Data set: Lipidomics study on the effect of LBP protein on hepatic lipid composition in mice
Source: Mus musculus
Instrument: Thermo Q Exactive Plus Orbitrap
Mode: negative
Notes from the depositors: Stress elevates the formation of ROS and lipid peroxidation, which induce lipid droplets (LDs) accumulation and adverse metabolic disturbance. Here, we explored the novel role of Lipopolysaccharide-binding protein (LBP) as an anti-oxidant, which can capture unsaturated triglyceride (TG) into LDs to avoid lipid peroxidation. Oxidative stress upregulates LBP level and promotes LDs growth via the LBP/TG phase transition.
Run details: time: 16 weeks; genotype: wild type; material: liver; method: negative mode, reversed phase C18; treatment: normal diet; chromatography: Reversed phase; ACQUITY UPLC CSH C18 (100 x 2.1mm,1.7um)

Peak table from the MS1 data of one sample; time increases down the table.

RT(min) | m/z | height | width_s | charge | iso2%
20.68 | 938.7864 | 1.7e5 | 18 | - | -
20.68 | 922.8132 | 1.5e5 | 20 | - | -
20.68 | 770.8613 | 1.4e5 | 18 | - | -
20.68 | 692.8511 | 1.4e5 | 29 | - | -
20.68 | 792.7902 | 1.1e5 | 37 | - | -
20.68 | 1080.7783 | 9.6e4 | 19 | - | -
20.68 | 250.9629 | 8.7e4 | 24 | - | -
20.68 | 826.8121 | 7.9e4 | 18 | - | -
20.68 | 428.9588 | 6.9e4 | 25 | - | -
20.68 | 484.8675 | 6.8e4 | 26 | - | -
20.68 | 316.0341 | 6.3e4 | 34 | - | -
20.68 | 214.9515 | 6.2e4 | 56 | - | -
20.68 | 460.8799 | 6.2e4 | 22 | - | -
20.68 | 755.8542 | 6.1e4 | 14 | - | -
20.68 | 810.8356 | 6.0e4 | 15 | - | -
20.68 | 652.8665 | 6.0e4 | 19 | - | -
20.68 | 394.9032 | 5.0e4 | 18 | - | -
20.68 | 676.8745 | 4.1e4 | 25 | - | -
20.71 | 870.7992 | 2.8e5 | 19 | 1 | -
20.71 | 384.8594 | 1.7e5 | 43 | - | -
20.71 | 395.8911 | 1.7e5 | 30 | - | -
20.71 | 750.7990 | 1.2e5 | 22 | - | -
20.71 | 392.8932 | 1.1e5 | 27 | - | -
20.71 | 606.8687 | 9.4e4 | 23 | - | -
20.71 | 950.7597 | 9.1e4 | 20 | - | -
20.71 | 912.7875 | 7.7e4 | 24 | - | -
20.71 | 463.8781 | 6.7e4 | 29 | - | -
20.71 | 723.8142 | 5.9e4 | 19 | - | -
20.71 | 215.0236 | 5.0e4 | 67 | - | -
20.71 | 248.0544 | 4.8e4 | 12 | - | -
20.73 | 796.7942 | 1.0e5 | 30 | - | -
20.73 | 928.7648 | 1.0e5 | 19 | - | -
20.73 | 756.8180 | 1.0e5 | 24 | - | -
20.73 | 724.7977 | 1.0e5 | 29 | - | -
20.73 | 742.8470 | 8.2e4 | 16 | - | -
20.73 | 814.7840 | 7.6e4 | 26 | - | -
20.73 | 696.8571 | 6.5e4 | 32 | - | -
20.73 | 608.8878 | 5.9e4 | 33 | - | -
20.73 | 470.8920 | 5.0e4 | 30 | - | -
20.73 | 214.1433 | 4.8e4 | 25 | - | -
20.73 | 812.8439 | 4.2e4 | 11 | - | -
20.75 | 854.8260 | 2.5e5 | 22 | 1 | -
20.75 | 838.8474 | 1.2e5 | 20 | - | -
20.75 | 688.8303 | 1.1e5 | 23 | - | -
20.75 | 640.8368 | 1.1e5 | 38 | - | -
20.75 | 828.8234 | 1.1e5 | 23 | - | -
20.75 | 393.8912 | 9.0e4 | 44 | - | -
20.75 | 655.8270 | 7.5e4 | 26 | - | -
20.75 | 936.7789 | 7.1e4 | 14 | - | -
20.75 | 838.7826 | 6.8e4 | 20 | - | -
20.75 | 736.8270 | 6.7e4 | 22 | - | -
20.75 | 764.8439 | 5.9e4 | 20 | - | -
20.75 | 880.7572 | 4.8e4 | 16 | - | -
20.75 | 486.3490 | 4.7e4 | 29 | - | -
20.75 | 595.8538 | 4.5e4 | 8 | - | -
20.75 | 540.9009 | 4.5e4 | 26 | - | -
20.75 | 1000.7611 | 4.1e4 | 22 | - | -
20.77 | 498.9125 | 3.1e5 | 26 | - | -
20.77 | 430.9253 | 3.0e5 | 31 | 1 | 21
20.77 | 322.9020 | 2.3e5 | 37 | - | -
20.77 | 458.8774 | 2.1e5 | 27 | - | -
20.77 | 526.8656 | 1.7e5 | 22 | - | -
20.77 | 844.7987 | 1.3e5 | 20 | - | -
20.77 | 708.8247 | 1.3e5 | 33 | - | -
20.77 | 614.8240 | 1.3e5 | 27 | - | -
20.77 | 776.8114 | 1.2e5 | 26 | - | -
20.77 | 780.8205 | 1.1e5 | 33 | - | -
20.77 | 620.8427 | 1.0e5 | 18 | - | -
20.77 | 760.8369 | 1.0e5 | 24 | - | -
20.77 | 860.7757 | 1.0e5 | 24 | - | -
20.77 | 532.8639 | 8.8e4 | 27 | - | -
20.77 | 746.7967 | 7.7e4 | 16 | - | -
20.77 | 678.8107 | 7.6e4 | 12 | - | -
20.77 | 744.7802 | 7.4e4 | 23 | - | -
20.77 | 472.9138 | 6.5e4 | 36 | - | -
20.77 | 228.9617 | 5.3e4 | 20 | - | -
20.77 | 1018.7471 | 5.1e4 | 15 | - | -
20.79 | 332.9197 | 2.6e5 | 31 | - | -
20.79 | 390.8893 | 2.3e5 | 29 | - | -
20.79 | 624.8643 | 1.4e5 | 29 | - | -
20.79 | 682.8114 | 1.2e5 | 23 | - | -
20.79 | 656.8123 | 1.2e5 | 33 | - | -
20.79 | 572.8493 | 1.1e5 | 31 | - | -
20.79 | 556.8763 | 1.0e5 | 31 | - | -
20.79 | 404.9265 | 1.0e5 | 26 | - | -
20.79 | 724.8051 | 1.0e5 | 25 | - | -
20.79 | 882.7703 | 9.9e4 | 20 | - | -
20.79 | 336.9394 | 9.2e4 | 44 | - | -
20.79 | 876.7544 | 8.9e4 | 18 | - | -
20.79 | 818.7867 | 8.6e4 | 27 | - | -
20.79 | 552.8549 | 8.5e4 | 30 | - | -
20.79 | 316.8726 | 8.1e4 | 53 | - | -
20.79 | 567.9017 | 7.4e4 | 31 | - | -
20.79 | 808.7656 | 7.3e4 | 25 | - | -
20.79 | 770.7962 | 7.3e4 | 37 | - | -
20.79 | 932.7681 | 7.0e4 | 19 | - | -
20.79 | 474.8499 | 6.8e4 | 22 | - | -
20.79 | 740.7804 | 6.6e4 | 27 | - | -
20.79 | 944.7435 | 6.6e4 | 14 | - | -
20.79 | 689.8004 | 5.9e4 | 19 | - | -
20.79 | 791.8015 | 5.8e4 | 8 | - | -
20.79 | 215.0656 | 5.6e4 | 51 | - | -
20.79 | 568.8990 | 5.0e4 | 24 | - | -
20.79 | 906.7711 | 4.0e4 | 16 | - | -
20.79 | 292.9848 | 3.9e4 | 18 | - | -
20.82 | 254.9151 | 3.2e5 | 40 | - | -
20.82 | 546.8362 | 1.1e5 | 23 | - | -
20.82 | 886.7722 | 8.7e4 | 22 | - | -
20.82 | 864.7819 | 8.2e4 | 19 | - | -
20.82 | 954.7603 | 7.3e4 | 24 | - | -
20.82 | 447.9061 | 7.0e4 | 31 | - | -
20.82 | 635.8892 | 6.1e4 | 23 | - | -
20.82 | 960.7794 | 5.8e4 | 8 | - | -
20.82 | 754.8207 | 5.0e4 | 19 | - | -
20.84 | 410.8621 | 1.2e5 | 27 | - | -
20.84 | 264.9326 | 9.3e4 | 23 | - | -
20.84 | 464.8762 | 8.3e4 | 33 | - | -
20.84 | 822.8069 | 4.2e4 | 16 | - | -
20.86 | 553.8262 | 6.8e4 | 26 | - | -
20.86 | 499.9146 | 5.9e4 | 30 | - | -
20.86 | 215.8359 | 4.5e4 | 12 | - | -
20.88 | 468.8322 | 8.0e4 | 41 | - | -
20.88 | 588.8345 | 7.2e4 | 32 | - | -
20.88 | 621.8137 | 6.3e4 | 38 | - | -
20.88 | 324.9060 | 4.7e4 | 25 | - | -
20.91 | 258.9140 | 2.8e5 | 48 | - | -
20.91 | 660.8203 | 1.6e5 | 36 | - | -
20.91 | 728.8069 | 1.4e5 | 34 | - | -
20.91 | 676.7931 | 1.1e5 | 24 | - | -
20.91 | 536.8193 | 7.3e4 | 37 | - | -
20.91 | 386.8568 | 6.8e4 | 30 | - | -
20.91 | 314.9306 | 6.0e4 | 19 | - | -
20.91 | 513.8331 | 5.0e4 | 12 | - | -
20.91 | 485.8390 | 4.5e4 | 32 | - | -
20.93 | 396.8892 | 1.2e5 | 41 | - | -
20.93 | 628.8704 | 9.3e4 | 27 | - | -
20.93 | 608.8065 | 8.6e4 | 30 | - | -
20.93 | 686.8332 | 7.4e4 | 40 | - | -
20.93 | 605.8415 | 5.6e4 | 44 | - | -
20.93 | 253.1064 | 4.1e4 | 81 | - | -
20.93 | 509.8348 | 4.1e4 | 25 | - | -
20.93 | 327.9042 | 4.1e4 | 21 | - | -
20.95 | 672.7934 | 7.8e4 | 19 | - | -
20.95 | 673.8283 | 7.1e4 | 37 | - | -
20.95 | 488.8891 | 6.3e4 | 30 | - | -
20.95 | 604.8069 | 6.2e4 | 26 | - | -
20.95 | 295.9528 | 6.0e4 | 36 | - | -
20.95 | 214.9920 | 4.1e4 | 23 | - | -
20.98 | 478.8491 | 8.5e4 | 34 | - | -
20.98 | 373.8606 | 4.6e4 | 54 | - | -
20.98 | 802.7504 | 4.2e4 | 28 | - | -
21.00 | 854.7626 | 4.4e4 | 13 | - | -
21.05 | 560.8829 | 9.7e4 | 58 | - | -
21.05 | 453.8896 | 3.8e4 | 26 | - | -
21.07 | 540.8176 | 1.2e5 | 36 | - | -
21.07 | 828.5702 | 7.3e4 | 8 | - | -
21.07 | 266.1494 | 5.6e4 | 11 | - | -
21.07 | 233.9285 | 4.9e4 | 40 | - | -
21.07 | 252.7759 | 4.8e4 | 13 | - | -
21.07 | 565.8490 | 4.4e4 | 66 | - | -
21.09 | 336.8564 | 3.1e5 | 4 | - | -
21.09 | 802.5565 | 2.8e5 | 7 | 1 | -
21.09 | 804.5708 | 1.9e5 | 8 | 1 | -
21.09 | 826.5560 | 1.2e5 | 8 | - | -
21.09 | 830.5867 | 1.2e5 | 8 | - | -
21.09 | 349.8645 | 1.2e5 | 7 | - | -
21.09 | 885.5454 | 1.1e5 | 8 | 1 | -
21.09 | 850.5558 | 8.7e4 | 10 | - | -
21.09 | 766.5346 | 8.1e4 | 8 | - | -
21.09 | 239.9475 | 6.9e4 | 10 | - | -
21.09 | 443.8284 | 4.6e4 | 41 | - | -
21.09 | 214.9525 | 4.5e4 | 32 | - | -
21.09 | 243.1948 | 3.9e4 | 18 | - | -
21.09 | 327.2518 | 3.7e4 | 14 | - | -
21.12 | 375.8754 | 4.5e4 | 22 | - | -
21.12 | 582.8046 | 4.2e4 | 14 | - | -
21.16 | 493.8161 | 4.1e4 | 22 | - | -
21.21 | 272.9572 | 5.6e4 | 56 | - | -
21.23 | 264.8708 | 5.2e4 | 61 | - | -
21.23 | 300.9174 | 4.4e4 | 38 | - | -
21.25 | 215.0636 | 4.1e4 | 47 | - | -
21.27 | 417.8518 | 5.2e4 | 32 | - | -
21.27 | 375.8413 | 5.0e4 | 11 | - | -
21.27 | 214.9923 | 4.5e4 | 16 | - | -
21.27 | 225.9584 | 4.5e4 | 23 | - | -
21.27 | 501.8040 | 3.8e4 | 11 | - | -
21.30 | 219.0856 | 4.8e4 | 44 | - | -
21.34 | 336.8565 | 2.2e5 | 14 | - | -
21.34 | 472.8306 | 1.9e5 | 34 | - | -
21.34 | 534.8007 | 8.8e4 | 4 | - | -
21.34 | 270.7991 | 6.8e4 | 8 | - | -
21.34 | 404.8433 | 6.2e4 | 29 | - | -
21.34 | 338.8568 | 5.8e4 | 10 | - | -
21.34 | 602.7893 | 5.6e4 | 26 | - | -
21.34 | 207.9168 | 5.4e4 | 10 | - | -
21.34 | 474.8315 | 5.4e4 | 7 | - | -
21.34 | 340.8335 | 4.9e4 | 14 | - | -
21.34 | 317.9149 | 4.5e4 | 88 | - | -
21.34 | 457.8610 | 3.9e4 | 18 | - | -
21.37 | 790.7776 | 5.0e4 | 62 | - | -
